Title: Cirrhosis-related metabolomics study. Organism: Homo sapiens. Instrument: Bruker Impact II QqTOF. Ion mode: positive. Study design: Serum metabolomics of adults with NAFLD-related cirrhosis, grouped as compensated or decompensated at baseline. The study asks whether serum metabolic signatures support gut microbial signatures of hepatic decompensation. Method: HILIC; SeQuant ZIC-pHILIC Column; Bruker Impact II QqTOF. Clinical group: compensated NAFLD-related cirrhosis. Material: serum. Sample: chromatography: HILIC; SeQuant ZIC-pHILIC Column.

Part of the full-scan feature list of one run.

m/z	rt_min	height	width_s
724.005	4.07	1.3e3	54
930.648	4.07	1.2e3	27
728.308	4.07	1.2e3	57
754.725	4.07	1.2e3	56
687.319	4.07	1.2e3	18
794.756	4.12	2.3e3	45
721.508	4.12	2.2e3	66
762.732	4.12	2.2e3	63
765.737	4.12	2.0e3	77
797.556	4.12	2.0e3	45
719.105	4.12	2.0e3	98
806.962	4.12	1.9e3	51
730.912	4.12	1.8e3	95
733.716	4.12	1.8e3	113
780.745	4.12	1.8e3	54
833.181	4.12	1.7e3	51
766.136	4.12	1.7e3	51
704.695	4.12	1.6e3	27
812.767	4.12	1.6e3	63
868.606	4.12	1.6e3	118
803.361	4.12	1.6e3	48
873.609	4.12	1.5e3	60
835.778	4.12	1.5e3	30
699.492	4.12	1.5e3	57
812.171	4.12	1.5e3	69
741.925	4.12	1.4e3	80
723.839	4.12	1.2e3	45
738.356	4.12	1.2e3	30
704.327	4.12	1.2e3	21
859.596	4.12	1.2e3	24
716.835	4.12	1.2e3	39
806.809	4.12	1.2e3	33
901.629	4.12	1.2e3	24
820.575	4.12	1.1e3	51
709.332	4.12	1.1e3	24
769.337	4.12	1.1e3	36
890.872	4.12	1.0e3	36
789.550	4.17	2.4e3	57
765.937	4.17	2.3e3	60
742.320	4.17	2.2e3	51
757.128	4.17	2.2e3	51
791.955	4.17	2.2e3	51
777.744	4.17	2.2e3	57
821.373	4.17	2.1e3	45
774.741	4.17	2.1e3	66
745.324	4.17	2.0e3	101
733.914	4.17	2.0e3	45
824.177	4.17	2.0e3	45
730.714	4.17	1.9e3	110
783.744	4.17	1.7e3	60
745.721	4.17	1.7e3	48
772.138	4.17	1.7e3	57
133.052	4.17	1.7e3	18
728.507	4.17	1.7e3	63
782.950	4.17	1.6e3	66
908.633	4.17	1.6e3	36
788.753	4.17	1.6e3	63
728.109	4.17	1.6e3	89
718.707	4.17	1.6e3	107
125.071	4.17	1.5e3	66
856.397	4.17	1.5e3	51
710.498	4.17	1.5e3	104
830.377	4.17	1.5e3	69
841.788	4.17	1.5e3	51
859.199	4.17	1.5e3	53
734.112	4.17	1.5e3	72
809.966	4.17	1.3e3	72
867.804	4.17	1.3e3	36
856.596	4.17	1.3e3	24
894.374	4.17	1.3e3	18
843.091	4.17	1.2e3	98
684.982	4.17	1.2e3	15
823.775	4.17	1.2e3	60
706.997	4.17	1.2e3	42
740.111	4.17	1.1e3	45
814.973	4.17	1.1e3	39
856.795	4.17	1.1e3	21
820.776	4.17	1.1e3	36
778.533	4.17	1.1e3	33
952.662	4.17	1.1e3	39
689.818	4.17	1.1e3	36
836.084	4.17	1.1e3	107
800.761	4.22	2.3e3	45
759.734	4.22	2.2e3	116
780.148	4.22	2.2e3	74
815.370	4.22	2.2e3	48
812.567	4.22	2.2e3	54
815.567	4.22	2.1e3	54
780.348	4.22	2.1e3	63
762.934	4.22	2.1e3	77
792.155	4.22	2.0e3	66
847.588	4.22	2.0e3	45
797.758	4.22	2.0e3	54
754.328	4.22	2.0e3	66
809.368	4.22	1.9e3	51
797.361	4.22	1.9e3	60
836.579	4.22	1.9e3	39
727.911	4.22	1.9e3	62
821.175	4.22	1.9e3	63
818.372	4.22	1.8e3	57
